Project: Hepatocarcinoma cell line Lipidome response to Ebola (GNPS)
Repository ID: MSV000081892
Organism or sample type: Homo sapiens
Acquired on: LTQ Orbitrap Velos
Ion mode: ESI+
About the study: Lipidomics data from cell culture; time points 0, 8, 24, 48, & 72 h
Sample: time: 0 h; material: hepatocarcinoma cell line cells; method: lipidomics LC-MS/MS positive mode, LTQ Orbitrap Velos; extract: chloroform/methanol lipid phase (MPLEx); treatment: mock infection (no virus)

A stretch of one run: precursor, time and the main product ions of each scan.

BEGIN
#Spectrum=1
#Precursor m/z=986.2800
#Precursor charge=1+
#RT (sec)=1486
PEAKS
431.1389, 100
433.1475, 90
507.1256, 87
432.1351, 84
283.0562, 75
357.0952, 68
506.1575, 66
505.1437, 58
281.0617, 50
430.1616, 48
282.0593, 41
343.0121, 38
508.1626, 34
284.0861, 33
359.0568, 32
434.1270, 31
429.1404, 31
356.1014, 30
358.1094, 29
285.1615, 26
301.0535, 25
355.1437, 25
END

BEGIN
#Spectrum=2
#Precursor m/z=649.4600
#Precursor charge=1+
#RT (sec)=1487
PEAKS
442.3891, 100
441.4808, 49
592.5454, 43
443.3409, 11
386.3785, 10
593.5015, 8
385.3575, 7
591.7275, 7
347.2760, 6
348.3289, 6
536.4429, 3
END

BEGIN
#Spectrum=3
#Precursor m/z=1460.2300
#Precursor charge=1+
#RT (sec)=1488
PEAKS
869.6095, 100
867.6456, 84
885.6465, 63
1205.9707, 53
1337.1063, 51
1161.2618, 50
899.6471, 47
887.6669, 47
871.5936, 46
1249.1799, 36
1125.9453, 35
884.6150, 31
859.7671, 29
1323.1952, 27
841.6327, 27
913.6483, 26
895.5083, 25
1195.6112, 25
898.6711, 24
849.7299, 23
1394.4904, 21
879.7252, 20
END

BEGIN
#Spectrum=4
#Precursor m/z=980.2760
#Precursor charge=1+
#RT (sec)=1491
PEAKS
281.0511, 100
221.0843, 95
355.0701, 94
341.0174, 93
299.0618, 91
359.0287, 90
149.0448, 82
225.0430, 65
415.0365, 47
239.0952, 41
285.0098, 38
429.0887, 27
344.9763, 17
147.0657, 16
400.9847, 16
266.9995, 13
167.0550, 13
207.0319, 11
326.9662, 10
475.0025, 9
324.9845, 7
295.1034, 5
END

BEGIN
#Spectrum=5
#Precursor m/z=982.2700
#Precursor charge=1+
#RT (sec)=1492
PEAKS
221.0842, 100
149.0448, 93
281.0516, 85
359.0291, 70
341.0176, 63
299.0622, 57
225.0430, 54
355.0699, 50
357.0678, 32
239.0943, 31
300.0623, 28
283.0479, 28
343.0158, 28
285.0099, 27
356.0708, 27
342.0188, 24
415.0353, 24
360.0298, 22
282.0527, 22
222.0852, 20
301.0580, 20
361.0280, 20
END

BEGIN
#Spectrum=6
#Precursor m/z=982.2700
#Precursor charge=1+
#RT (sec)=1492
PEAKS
281.0660, 100
429.1403, 96
431.1133, 82
505.2069, 80
430.1715, 79
503.1086, 77
341.0583, 52
282.0514, 42
504.1376, 41
355.0587, 37
283.1269, 36
357.0975, 34
298.9672, 31
343.0797, 29
356.1556, 25
342.1230, 19
300.9883, 15
965.4147, 12
267.0165, 10
415.1813, 10
361.1770, 9
359.0563, 8
END

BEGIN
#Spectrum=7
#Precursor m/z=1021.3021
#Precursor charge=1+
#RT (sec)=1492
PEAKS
663.6240, 100
977.8477, 34
755.4167, 31
357.4151, 29
683.6777, 24
959.3450, 22
987.4452, 21
840.9849, 20
961.7811, 19
1003.1047, 18
256.9992, 18
840.0259, 18
991.7667, 16
414.4192, 15
633.6385, 15
1003.8601, 15
960.9864, 14
649.4333, 14
982.7730, 14
1010.8475, 14
936.5018, 14
695.5191, 13
END

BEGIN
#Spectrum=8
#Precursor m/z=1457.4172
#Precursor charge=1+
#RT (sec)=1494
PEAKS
1334.9768, 100
1409.4354, 86
1408.6423, 60
355.0899, 39
1423.4023, 38
1247.2404, 38
1350.9819, 32
429.1133, 30
1422.5573, 28
1321.2273, 21
504.1981, 21
1233.0583, 20
1351.7654, 19
355.9928, 17
865.4938, 15
1159.0806, 15
1425.3000, 13
851.5328, 12
1261.1222, 12
863.7292, 10
857.6505, 10
503.2909, 9
END

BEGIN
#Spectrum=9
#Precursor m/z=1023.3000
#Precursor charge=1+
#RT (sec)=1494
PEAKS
987.4674, 100
1004.8973, 80
963.8205, 74
938.7258, 65
894.8145, 54
471.4450, 44
1005.8618, 41
935.9323, 40
902.5095, 36
519.2472, 35
979.2349, 35
323.3073, 35
513.5517, 34
631.5720, 33
965.9132, 33
475.1897, 32
978.2328, 29
798.7162, 28
977.4454, 28
753.7092, 28
939.5808, 27
635.3658, 26
END

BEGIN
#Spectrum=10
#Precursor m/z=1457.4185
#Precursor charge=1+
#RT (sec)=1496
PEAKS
1408.3684, 100
1422.3788, 44
1407.5250, 43
355.1839, 25
1368.9854, 21
1406.4565, 20
1160.7793, 18
429.1414, 17
891.6051, 16
885.5765, 15
504.1364, 14
341.1715, 14
1193.0452, 13
503.2523, 13
1419.6434, 13
1440.4768, 13
576.9401, 11
875.7881, 10
1401.4381, 9
1439.0839, 9
1203.9242, 9
1397.0922, 9
END

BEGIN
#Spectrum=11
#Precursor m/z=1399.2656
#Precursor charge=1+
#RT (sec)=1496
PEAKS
1277.2749, 100
1276.6216, 57
823.5276, 44
851.5887, 44
850.5951, 41
1189.3044, 39
824.5972, 37
849.6439, 34
1293.2915, 33
1365.2467, 33
852.7178, 33
1188.5426, 22
1101.1526, 20
822.5145, 20
1175.2048, 20
548.5734, 19
550.6121, 19
1263.2297, 18
825.5479, 17
1351.3890, 17
575.6071, 16
549.4943, 15
END

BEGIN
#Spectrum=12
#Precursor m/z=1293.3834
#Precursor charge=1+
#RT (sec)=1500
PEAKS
445.1024, 100
371.0722, 88
355.2258, 85
341.0351, 77
429.1659, 75
357.1507, 66
446.0879, 54
1276.2983, 50
430.2469, 44
281.0344, 43
356.1180, 42
359.1069, 41
372.0669, 41
1206.0377, 38
447.1718, 27
431.2127, 25
1236.2999, 23
1041.9929, 22
520.2275, 20
415.0630, 20
1230.8341, 18
327.2702, 16
END

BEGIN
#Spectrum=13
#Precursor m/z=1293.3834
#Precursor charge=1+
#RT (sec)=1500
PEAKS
355.0643, 100
371.1264, 84
430.1964, 57
445.1490, 51
341.1580, 48
429.1259, 42
372.1515, 40
446.2456, 40
503.1640, 39
281.1152, 24
342.0284, 20
356.1102, 20
1275.8999, 18
358.9617, 18
1205.1829, 17
1219.4083, 16
504.1406, 15
325.0667, 15
345.0938, 15
1251.9581, 14
520.3571, 14
282.2646, 13
END

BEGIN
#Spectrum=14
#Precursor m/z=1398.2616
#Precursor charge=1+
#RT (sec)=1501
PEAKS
274.9695, 100
549.4852, 16
575.5041, 13
550.4940, 12
577.5158, 12
576.5083, 11
547.4711, 11
548.4772, 9
256.9590, 9
578.5220, 8
176.9920, 4
275.9725, 4
95.0848, 3
121.1011, 3
852.1107, 3
309.9542, 3
684.9035, 3
1113.3829, 3
437.1734, 3
776.4399, 3
638.4071, 3
1212.2147, 3
END

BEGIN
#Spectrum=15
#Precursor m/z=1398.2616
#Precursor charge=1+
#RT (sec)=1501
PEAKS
824.5422, 100
822.5562, 98
852.5399, 95
850.5796, 92
1276.2975, 90
849.5062, 89
851.6060, 79
821.5491, 76
823.5990, 66
577.7023, 29
1188.2524, 28
576.6776, 28
1275.6442, 26
575.6130, 24
550.5378, 24
549.6310, 24
578.6414, 22
547.6129, 20
1292.2096, 20
1364.1731, 17
1350.1246, 17
548.5760, 17
END

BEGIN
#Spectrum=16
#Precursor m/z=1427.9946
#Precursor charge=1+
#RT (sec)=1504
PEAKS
851.5833, 100
850.5968, 69
852.5414, 65
849.5630, 31
577.6012, 29
576.5488, 27
853.5455, 23
575.5158, 19
578.6041, 18
879.5813, 16
823.5168, 13
878.6354, 9
1409.5822, 9
880.5958, 8
824.6111, 8
825.5591, 8
835.5618, 7
822.6117, 7
847.5421, 7
832.4879, 7
848.5953, 7
821.4347, 7
END

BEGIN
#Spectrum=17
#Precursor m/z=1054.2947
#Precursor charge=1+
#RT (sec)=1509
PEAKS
355.0702, 100
221.0844, 79
281.0511, 74
299.0619, 72
149.0448, 64
341.0177, 56
225.0430, 56
359.0284, 49
285.0096, 40
415.0365, 37
239.0950, 33
400.9849, 20
344.9770, 19
266.9989, 16
429.0884, 12
167.0554, 11
207.0326, 10
147.0654, 10
326.9659, 10
418.9938, 8
475.0025, 5
209.0116, 5
END

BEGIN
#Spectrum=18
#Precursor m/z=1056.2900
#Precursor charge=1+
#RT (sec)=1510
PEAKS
221.0844, 100
355.0701, 93
149.0448, 86
281.0511, 81
299.0617, 75
225.0430, 60
359.0285, 53
285.0096, 45
341.0175, 44
357.0674, 38
356.0705, 36
239.0949, 33
300.0623, 23
415.0373, 23
282.0517, 23
222.0847, 20
342.0184, 19
360.0287, 19
343.0160, 19
344.9769, 18
283.0481, 17
167.0555, 17
END

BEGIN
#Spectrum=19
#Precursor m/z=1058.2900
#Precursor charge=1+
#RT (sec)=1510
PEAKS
149.0448, 100
221.0845, 83
355.0702, 69
357.0679, 67
299.0618, 64
281.0515, 63
225.0432, 62
356.0710, 48
285.0095, 39
301.0591, 37
341.0177, 37
359.0302, 37
283.0484, 36
300.0628, 36
282.0514, 35
239.0951, 34
361.0262, 32
360.0287, 31
343.0168, 31
223.0807, 30
222.0848, 30
342.0182, 27
END

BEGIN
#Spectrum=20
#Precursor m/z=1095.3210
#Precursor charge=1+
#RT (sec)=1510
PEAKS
1077.8142, 100
1034.1776, 96
234.1193, 68
787.3080, 64
846.2214, 56
379.2283, 38
1062.8223, 34
1060.1364, 33
1067.7646, 32
1087.9066, 32
1069.5074, 31
707.5249, 31
1081.5664, 29
1039.5551, 25
1057.9703, 24
1036.9222, 23
999.9639, 23
1008.6427, 22
1038.1830, 22
1046.9670, 21
1051.5975, 21
922.6226, 20
END

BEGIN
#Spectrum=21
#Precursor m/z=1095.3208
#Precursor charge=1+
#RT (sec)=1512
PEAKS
951.6417, 100
1059.7789, 85
506.1226, 50
772.4202, 49
982.4136, 48
1082.7656, 40
686.4556, 37
629.5022, 36
1083.5123, 34
241.0996, 31
305.2665, 28
906.6237, 25
829.4410, 24
737.7078, 24
1013.6577, 22
1077.7061, 22
1037.1919, 22
908.6879, 21
1032.4253, 20
679.5039, 19
1072.5206, 18
851.0398, 18
END

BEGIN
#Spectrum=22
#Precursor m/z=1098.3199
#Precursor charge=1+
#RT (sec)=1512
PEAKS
1075.0056, 100
1081.8906, 94
1062.8821, 88
1037.2390, 88
341.0715, 80
1080.0105, 78
868.6907, 71
503.3974, 61
355.2550, 61
684.6042, 54
1066.7922, 51
1071.8818, 48
1060.2064, 45
840.6940, 44
1093.9579, 42
685.6331, 37
556.5793, 36
473.3339, 36
1050.5839, 35
1011.3822, 35
1078.0372, 35
1013.7055, 34
END

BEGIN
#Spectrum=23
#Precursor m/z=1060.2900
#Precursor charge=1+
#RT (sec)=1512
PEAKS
357.0628, 100
358.0785, 67
355.0968, 53
356.0980, 51
359.0711, 48
283.0236, 45
431.1216, 44
507.1110, 39
432.1213, 37
506.1270, 33
505.1364, 31
281.0453, 31
433.1001, 29
343.0253, 23
284.0877, 21
282.0551, 20
430.1339, 18
1043.5231, 16
285.0141, 16
429.1514, 16
268.9624, 15
266.9887, 14
END

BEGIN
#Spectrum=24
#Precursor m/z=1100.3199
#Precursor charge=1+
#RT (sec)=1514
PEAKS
984.7502, 100
842.4083, 84
1011.9143, 67
1041.3101, 66
1075.2560, 51
1079.6454, 46
817.1366, 42
884.0016, 37
340.9847, 37
699.7634, 37
355.0246, 35
825.7106, 34
792.6955, 33
1085.5676, 30
689.3795, 30
653.2439, 29
1054.0430, 28
1091.3939, 27
281.0198, 26
1042.8838, 26
855.7155, 26
1087.6642, 25
END

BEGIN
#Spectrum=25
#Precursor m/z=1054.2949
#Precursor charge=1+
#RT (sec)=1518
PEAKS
355.0703, 100
221.0845, 91
281.0511, 78
149.0449, 74
299.0616, 74
225.0428, 58
341.0173, 51
359.0283, 49
285.0100, 44
356.0697, 41
239.0951, 35
415.0369, 33
342.0177, 29
282.0512, 26
300.0626, 23
360.0294, 22
344.9762, 19
226.0446, 16
222.0858, 15
416.0387, 15
266.9984, 15
401.9814, 13
END

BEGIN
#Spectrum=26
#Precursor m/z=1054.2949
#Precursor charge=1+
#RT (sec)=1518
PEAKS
355.0700, 100
221.0843, 73
281.0510, 72
299.0616, 62
149.0448, 58
225.0430, 52
341.0176, 49
359.0285, 48
285.0095, 38
239.0951, 30
415.0365, 29
400.9847, 20
344.9768, 16
147.0656, 12
429.0894, 12
266.9985, 11
207.0321, 9
326.9654, 9
167.0555, 8
418.9949, 7
489.0565, 5
295.1008, 4
END

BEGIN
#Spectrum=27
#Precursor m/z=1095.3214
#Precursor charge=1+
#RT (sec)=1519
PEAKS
1085.8490, 100
627.5375, 84
844.8499, 81
1084.8400, 74
1069.9039, 65
935.7968, 65
1062.8514, 64
1066.8696, 62
757.6792, 57
976.6036, 56
1055.6942, 53
674.2925, 50
1078.6622, 48
1061.8442, 48
893.6310, 47
1084.0316, 38
927.1763, 37
384.3080, 37
1071.0005, 37
1039.1129, 36
842.8447, 34
281.0636, 31
END

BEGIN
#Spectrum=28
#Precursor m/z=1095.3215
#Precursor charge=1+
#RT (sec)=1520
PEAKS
1078.2111, 100
1077.1614, 99
1037.0105, 70
1079.2858, 54
1076.1018, 49
1035.8450, 49
994.9594, 40
892.6365, 34
908.2753, 34
1006.7383, 33
1050.9487, 32
893.8009, 31
968.8134, 30
999.0561, 27
789.5399, 27
1027.2953, 27
662.6727, 26
620.6520, 24
1022.0520, 24
1040.0983, 22
915.6304, 22
840.6758, 21
END

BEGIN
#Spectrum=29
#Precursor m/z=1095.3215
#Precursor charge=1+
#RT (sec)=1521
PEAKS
1078.1160, 100
1077.2739, 82
1037.1453, 31
1035.8977, 26
1075.1642, 24
1076.1611, 20
813.7803, 16
1002.2687, 16
1051.1099, 15
1019.0134, 14
1012.8809, 13
891.6538, 13
533.2653, 12
841.3209, 12
1068.6453, 12
922.9510, 11
1063.2865, 11
975.9824, 10
769.3010, 10
793.9276, 10
1078.9344, 10
998.1043, 10
END

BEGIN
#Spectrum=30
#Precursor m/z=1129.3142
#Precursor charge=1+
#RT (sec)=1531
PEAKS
221.0845, 100
355.0704, 85
149.0449, 83
281.0513, 71
225.0432, 70
299.0620, 66
341.0178, 62
359.0288, 60
285.0098, 46
239.0951, 38
356.0710, 34
357.0684, 24
360.0294, 24
342.0182, 23
282.0516, 22
415.0367, 21
222.0852, 20
300.0621, 20
343.0165, 19
361.0261, 18
344.9763, 17
266.9994, 17
END

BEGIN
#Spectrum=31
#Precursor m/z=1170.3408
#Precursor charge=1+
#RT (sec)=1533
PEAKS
1153.0143, 100
1156.7939, 92
1143.8862, 90
939.0027, 56
887.5472, 56
882.8853, 46
1070.9012, 43
884.8785, 41
1160.5636, 40
1137.0530, 40
973.1614, 38
1127.5829, 35
543.2681, 35
1048.0817, 34
1133.3739, 32
1154.0757, 32
863.7134, 31
1122.0149, 30
521.4886, 29
769.1437, 29
1157.6469, 28
1139.3055, 26
END

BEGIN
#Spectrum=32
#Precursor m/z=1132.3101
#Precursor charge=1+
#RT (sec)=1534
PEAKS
149.0448, 100
221.0843, 94
225.0429, 64
355.0702, 60
299.0613, 56
357.0680, 51
281.0511, 50
359.0289, 47
341.0179, 43
285.0098, 43
343.0156, 36
239.0950, 33
223.0807, 32
282.0520, 31
222.0851, 30
361.0265, 30
342.0167, 29
301.0587, 29
356.0708, 27
283.0486, 24
360.0287, 23
287.0054, 20
END

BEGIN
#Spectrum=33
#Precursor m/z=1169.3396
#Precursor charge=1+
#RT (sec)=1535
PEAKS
1115.9388, 100
1160.8002, 68
1147.6879, 56
1132.3833, 54
1108.8855, 53
1053.9141, 36
1143.6469, 28
1128.8519, 27
1139.9436, 27
1124.7682, 26
1149.4908, 23
1152.1187, 20
1111.9426, 20
1155.7668, 19
577.5059, 16
956.1879, 16
1145.9464, 14
1048.3531, 13
866.0526, 13
1109.7463, 11
1119.5986, 10
1121.7758, 10
END

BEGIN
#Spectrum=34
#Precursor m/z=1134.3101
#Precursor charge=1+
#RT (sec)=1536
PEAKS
431.1411, 100
357.1149, 82
356.0901, 60
432.1698, 56
430.1531, 48
355.1292, 46
433.1148, 46
358.1747, 41
429.1376, 40
359.1702, 33
343.1740, 33
283.0698, 24
505.2419, 19
506.2377, 19
360.1001, 18
341.0787, 18
281.0602, 17
1117.4130, 16
507.2338, 15
434.2050, 15
282.0730, 15
344.1419, 14
END

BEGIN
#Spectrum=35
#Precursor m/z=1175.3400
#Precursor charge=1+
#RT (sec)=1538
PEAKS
1158.4812, 100
1157.0592, 92
1133.6469, 76
1122.6985, 68
1034.1644, 67
617.5879, 62
309.6708, 62
858.9097, 57
355.1008, 56
356.1198, 54
1157.6617, 52
1159.3748, 50
281.0576, 47
1113.5247, 45
948.6746, 44
921.7115, 44
848.9419, 43
492.5098, 42
1096.0624, 42
504.2501, 38
1127.7638, 37
1161.6807, 37
END

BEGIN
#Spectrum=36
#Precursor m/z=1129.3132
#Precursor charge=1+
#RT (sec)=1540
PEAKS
221.0843, 100
149.0446, 87
355.0697, 81
225.0426, 73
299.0617, 69
281.0510, 65
341.0171, 61
359.0289, 57
285.0092, 50
239.0951, 37
356.0703, 30
357.0670, 22
342.0180, 22
360.0289, 21
222.0850, 20
266.9994, 18
282.0516, 18
415.0370, 17
361.0252, 17
301.0587, 16
300.0641, 15
226.0432, 15
END

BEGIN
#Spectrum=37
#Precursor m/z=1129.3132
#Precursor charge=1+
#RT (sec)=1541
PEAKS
221.0843, 100
281.0511, 88
355.0704, 87
149.0449, 85
341.0177, 73
359.0286, 73
299.0622, 73
225.0431, 71
285.0099, 57
356.0709, 40
239.0947, 32
342.0179, 30
415.0363, 29
300.0618, 27
282.0511, 24
400.9868, 22
360.0294, 21
207.0318, 21
222.0845, 17
429.0889, 15
416.0369, 15
266.9982, 14
END

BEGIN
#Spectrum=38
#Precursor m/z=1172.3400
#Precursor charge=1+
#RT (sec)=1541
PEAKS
1127.7023, 100
1129.9460, 97
919.4573, 73
1148.7957, 69
588.3474, 69
1153.9668, 60
1158.6112, 56
1099.0419, 54
1130.8601, 51
1112.6917, 51
1122.7762, 50
889.6387, 43
1168.2987, 39
1123.4730, 36
602.4161, 34
1038.1643, 33
864.0084, 33
1119.7729, 28
1146.7015, 25
1122.1281, 24
1157.5654, 24
744.5763, 23
END

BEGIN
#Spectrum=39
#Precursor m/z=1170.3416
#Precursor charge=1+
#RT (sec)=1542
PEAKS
1114.9004, 100
980.7911, 100
921.0544, 88
1146.5463, 77
1164.5037, 75
1141.5542, 75
1134.5592, 73
915.7194, 67
721.4118, 65
684.2846, 58
605.4481, 57
1090.9585, 57
1153.0780, 57
599.2604, 54
1126.5940, 52
961.8846, 51
1144.8438, 51
1030.8943, 47
1057.9005, 46
1110.9677, 43
770.3651, 41
989.9694, 40
END

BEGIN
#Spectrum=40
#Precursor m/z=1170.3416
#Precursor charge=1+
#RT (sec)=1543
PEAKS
1114.9446, 100
1113.9587, 81
1151.9409, 71
1152.9379, 64
1134.1169, 64
1110.8881, 57
856.4769, 57
1145.7776, 54
1130.7644, 50
1158.9738, 35
1119.8114, 32
605.8849, 31
870.1702, 31
1128.8087, 30
1096.0557, 28
613.7798, 26
1120.8157, 26
1164.6011, 26
1115.5518, 25
1117.5989, 25
998.2215, 24
1073.2437, 23
END

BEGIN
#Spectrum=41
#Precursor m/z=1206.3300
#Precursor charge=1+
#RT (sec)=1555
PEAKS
431.1409, 100
429.0868, 80
430.1170, 72
355.1180, 65
281.0210, 58
357.1453, 55
505.1823, 55
356.1002, 44
283.0851, 41
504.1745, 35
341.0172, 34
343.1077, 30
282.1432, 28
342.0630, 27
1189.4746, 26
503.3149, 25
432.1848, 25
358.1683, 23
506.2424, 21
327.0608, 20
359.1480, 19
433.1871, 19
END

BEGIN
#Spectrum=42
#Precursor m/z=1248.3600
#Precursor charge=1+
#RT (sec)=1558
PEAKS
1221.8997, 100
1237.8203, 70
661.7408, 63
1208.0298, 44
341.0455, 43
1230.2806, 42
916.6447, 40
1234.3334, 38
921.7955, 37
936.7639, 37
1217.7988, 35
1235.5653, 31
1215.0485, 31
1228.6980, 30
1210.8604, 30
764.5823, 25
1163.5117, 23
1168.0676, 23
992.1408, 22
1192.8396, 21
1220.1014, 21
670.1763, 21
END

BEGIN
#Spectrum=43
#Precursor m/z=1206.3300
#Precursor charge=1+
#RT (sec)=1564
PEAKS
430.9810, 100
429.1168, 93
430.1210, 87
355.0629, 84
356.9992, 78
505.1475, 74
281.0741, 66
340.9823, 54
283.0905, 45
356.1191, 43
343.1095, 38
432.0015, 38
507.0689, 35
1189.4890, 33
504.1140, 28
503.1549, 27
282.1434, 26
342.0325, 26
358.2200, 26
1188.7637, 23
506.1704, 23
324.9974, 19
END

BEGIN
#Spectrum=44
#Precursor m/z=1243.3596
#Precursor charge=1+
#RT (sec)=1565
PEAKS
1226.1146, 100
1227.1118, 71
1184.2151, 24
1110.3876, 14
1195.8187, 14
1227.9316, 12
896.2007, 12
1232.8674, 12
609.4661, 11
1230.6263, 9
1186.5768, 9
1083.7861, 8
1198.0409, 8
985.3646, 7
1190.0474, 7
1206.9490, 7
1210.0851, 7
1213.8003, 7
742.5943, 6
1188.7458, 6
1074.6812, 5
1231.7386, 5
END

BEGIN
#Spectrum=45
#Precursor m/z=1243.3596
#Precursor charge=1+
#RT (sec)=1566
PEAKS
1225.1572, 100
1226.0861, 78
1183.0371, 14
1111.9115, 8
1184.0933, 7
1171.9712, 7
1207.6929, 7
1129.3665, 6
1185.2346, 5
1227.1281, 5
1189.9530, 4
1205.6611, 4
909.3472, 4
1154.8805, 4
1199.1117, 4
1025.4351, 4
880.7175, 3
843.7272, 3
721.0840, 3
1147.2986, 3
1156.0527, 3
1036.3031, 3
END

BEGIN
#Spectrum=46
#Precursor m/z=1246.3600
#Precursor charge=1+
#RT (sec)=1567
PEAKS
1228.1416, 100
1229.1105, 73
1161.1199, 52
1186.5322, 47
1210.0621, 40
1203.6643, 39
1231.9944, 37
1190.9043, 36
1173.6892, 31
816.3033, 31
427.4423, 30
1039.7551, 30
897.9841, 29
1201.1556, 29
827.9850, 29
1202.1613, 29
1172.8867, 28
1161.9022, 27
673.3550, 27
1189.6917, 25
1133.0521, 25
1064.1929, 24
END

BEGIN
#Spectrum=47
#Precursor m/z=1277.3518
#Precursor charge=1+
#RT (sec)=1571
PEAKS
221.0846, 100
281.0515, 96
225.0431, 94
149.0450, 84
299.0622, 76
355.0706, 66
359.0279, 61
341.0175, 52
285.0099, 45
239.0955, 32
356.0707, 31
344.9772, 27
360.0280, 26
300.0627, 22
266.9987, 21
415.0359, 21
342.0173, 20
282.0522, 18
357.0682, 16
400.9830, 15
361.0267, 15
207.0320, 14
END

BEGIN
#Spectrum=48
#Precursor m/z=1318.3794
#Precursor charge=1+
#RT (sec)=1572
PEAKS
1262.2710, 100
1145.6714, 89
1300.8737, 88
1283.3300, 78
1301.8895, 76
872.7572, 74
691.9244, 71
1263.5358, 63
1290.8770, 61
590.6583, 56
1261.5652, 55
1305.6094, 53
821.8542, 53
1302.8163, 53
914.4161, 49
1155.1031, 48
597.3104, 48
1270.2520, 48
1188.1437, 46
1078.1082, 46
545.4360, 44
1265.7860, 44
END

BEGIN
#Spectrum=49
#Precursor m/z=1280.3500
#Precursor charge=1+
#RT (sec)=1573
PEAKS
355.1010, 100
356.1156, 74
431.1142, 66
429.1086, 65
430.1795, 62
357.0927, 61
281.1508, 53
505.2402, 50
432.2128, 41
341.0950, 40
343.0092, 39
358.1448, 33
325.0015, 32
504.2161, 32
503.1815, 31
1263.2947, 30
282.1623, 27
327.1097, 22
267.0216, 20
342.1071, 19
506.2662, 18
283.0894, 16
END

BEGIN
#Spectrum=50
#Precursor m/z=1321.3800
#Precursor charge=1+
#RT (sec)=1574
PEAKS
1303.1853, 100
1262.9115, 51
1285.3939, 46
1283.7017, 34
1299.2799, 29
1234.2960, 23
1267.7452, 23
1268.8384, 21
1316.7875, 17
1061.3671, 17
1279.6250, 15
1261.3298, 14
1289.7141, 14
1278.7203, 14
1312.5746, 13
1260.5012, 12
1282.5270, 10
977.4426, 6
1264.6495, 5
608.5981, 5
END

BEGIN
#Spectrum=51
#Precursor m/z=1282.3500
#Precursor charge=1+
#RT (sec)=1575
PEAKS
355.1413, 100
357.0760, 97
356.1056, 84
431.2344, 71
430.1706, 64
432.0804, 61
281.0792, 57
433.1703, 53
505.1814, 51
358.1371, 50
429.1882, 43
506.2219, 40
283.1366, 35
343.0731, 35
507.1802, 32
359.1141, 31
341.1710, 26
282.1873, 25
344.0724, 23
360.3053, 22
503.1846, 22
417.1586, 21
END

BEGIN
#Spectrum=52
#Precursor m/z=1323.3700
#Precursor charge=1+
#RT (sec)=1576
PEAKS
1308.6584, 100
1275.5930, 83
1238.5806, 61
1278.8816, 59
1263.5377, 57
602.1208, 54
1282.5302, 49
1251.0107, 49
502.7462, 48
1042.2756, 48
970.2535, 47
1266.1970, 44
846.9251, 41
1304.5430, 41
1292.6823, 41
1015.5234, 40
770.2158, 40
1305.2854, 40
1262.1964, 38
1296.7999, 32
355.3489, 31
1297.6932, 30
END

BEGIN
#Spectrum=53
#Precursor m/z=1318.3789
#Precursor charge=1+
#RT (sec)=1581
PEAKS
1269.2709, 100
745.5385, 88
1302.6438, 83
1266.2249, 74
886.9720, 69
532.5300, 67
1305.5590, 64
972.0439, 64
1283.3955, 63
1220.2242, 59
1112.8859, 57
1309.6377, 52
884.1347, 52
1270.7264, 50
1258.8982, 48
1234.5782, 47
933.9745, 46
1262.5605, 43
599.2889, 43
751.9084, 43
1235.2721, 41
673.8228, 41
END

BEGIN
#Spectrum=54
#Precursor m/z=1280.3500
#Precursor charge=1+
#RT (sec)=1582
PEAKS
355.0599, 100
357.1590, 73
431.1590, 63
430.0862, 56
429.0497, 52
358.1354, 44
356.1036, 43
505.1478, 41
281.0110, 37
340.9959, 32
358.9979, 27
1263.3719, 25
432.2470, 24
283.1031, 23
327.0255, 22
342.0839, 22
504.0373, 22
503.0663, 20
282.0517, 18
507.1251, 17
343.1025, 16
506.0888, 15
END

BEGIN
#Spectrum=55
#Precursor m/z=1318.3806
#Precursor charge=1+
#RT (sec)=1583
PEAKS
1302.4153, 100
1174.3052, 67
905.0042, 61
1259.2256, 56
1268.0466, 55
1005.2834, 51
1301.4796, 49
1086.8335, 49
1187.2839, 47
1205.9938, 45
1312.5864, 40
1260.4810, 37
1275.0461, 34
1112.8879, 33
470.3185, 31
1202.2985, 31
1292.7234, 30
1051.6138, 29
1234.8132, 26
759.3086, 25
1270.0490, 25
1255.8958, 25
END

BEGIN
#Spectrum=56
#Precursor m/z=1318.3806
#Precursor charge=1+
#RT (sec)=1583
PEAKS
1300.2255, 100
1281.7966, 84
1258.8081, 55
1307.6440, 35
954.8496, 33
1279.0995, 29
1134.8776, 27
1260.3689, 26
1204.6293, 25
949.7139, 25
1001.6791, 25
1263.3145, 25
1214.0288, 24
1288.6014, 23
1273.8004, 22
1298.6450, 21
1023.1128, 20
1265.5623, 18
1216.0359, 18
1187.3033, 18
1008.5492, 18
930.7711, 17
END

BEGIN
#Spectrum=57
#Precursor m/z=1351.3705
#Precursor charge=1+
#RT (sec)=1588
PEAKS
221.0844, 100
149.0449, 99
225.0431, 90
281.0511, 84
299.0619, 78
359.0288, 65
355.0699, 64
341.0179, 62
285.0094, 59
239.0949, 39
415.0366, 27
282.0512, 25
356.0707, 25
344.9765, 25
360.0300, 24
266.9986, 24
400.9836, 24
207.0328, 22
342.0177, 21
226.0426, 18
300.0623, 17
167.0554, 17
END

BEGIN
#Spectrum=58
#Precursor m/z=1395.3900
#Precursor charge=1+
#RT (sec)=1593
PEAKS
1182.8387, 100
1342.5513, 84
1376.5162, 67
1333.5591, 63
1117.8004, 62
1356.4919, 61
1378.1046, 56
1336.5229, 53
1322.0393, 52
1335.5038, 48
1307.6351, 46
1309.8137, 40
1107.1731, 38
977.2920, 37
1370.5787, 35
1329.8442, 28
1265.4326, 26
1331.6464, 25
570.2946, 22
1358.5579, 21
896.0441, 17
1124.5526, 17
END

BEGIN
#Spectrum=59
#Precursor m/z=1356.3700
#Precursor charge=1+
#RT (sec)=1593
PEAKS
1356.3876, 100
431.0250, 11
357.0613, 10
355.0938, 9
432.1495, 9
429.1237, 6
355.9936, 6
430.0825, 6
433.0608, 5
343.0463, 4
341.0172, 4
359.1598, 4
358.0627, 3
505.1771, 3
506.1577, 3
342.0641, 3
504.0895, 3
325.0391, 2
507.1149, 2
280.9733, 2
283.1010, 2
326.0148, 2
END

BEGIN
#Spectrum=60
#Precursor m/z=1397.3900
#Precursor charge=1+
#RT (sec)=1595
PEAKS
975.7898, 100
1141.2634, 78
1337.6495, 69
1376.7582, 59
356.1068, 54
1380.0869, 53
575.7709, 50
1094.2338, 49
1386.7334, 49
1351.9294, 44
1185.3270, 39
1356.5242, 34
1307.4672, 34
1033.0432, 33
1260.2324, 33
1281.5698, 33
1080.6769, 32
1057.8003, 28
429.3604, 26
1382.6927, 23
1364.0925, 23
1373.3793, 23
END

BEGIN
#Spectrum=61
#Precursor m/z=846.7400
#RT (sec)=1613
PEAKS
829.7701, 100
575.5355, 90
574.5649, 82
548.4908, 55
549.4890, 51
547.5201, 27
573.5511, 24
577.5311, 17
811.6528, 17
546.5008, 15
576.5078, 15
828.8402, 11
603.5526, 10
602.5483, 9
601.5494, 7
600.6191, 5
545.4175, 5
846.7485, 4
311.2978, 3
521.4855, 3
522.5350, 3
523.4600, 3
END

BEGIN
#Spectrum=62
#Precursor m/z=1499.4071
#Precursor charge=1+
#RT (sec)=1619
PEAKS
429.1072, 100
355.1138, 92
503.1276, 61
341.1024, 44
430.0286, 43
356.1027, 40
504.1396, 38
1466.9841, 24
431.0136, 19
1465.9873, 17
343.1200, 15
505.1292, 15
324.9677, 13
357.1212, 12
327.1614, 12
416.1747, 9
323.2375, 9
1464.5588, 7
371.2875, 7
415.1359, 7
328.0728, 6
342.0087, 5
END

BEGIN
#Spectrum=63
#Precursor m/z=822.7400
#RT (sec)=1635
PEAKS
551.4944, 100
550.4913, 93
549.4816, 65
522.4597, 47
523.4630, 46
548.4752, 40
577.5107, 37
576.5068, 26
521.4573, 15
579.5258, 11
547.4721, 9
237.2213, 8
95.0853, 7
238.2247, 7
578.5217, 7
575.5052, 5
135.1168, 5
97.1008, 5
109.1009, 4
265.2524, 4
123.1172, 4
121.1010, 4
END
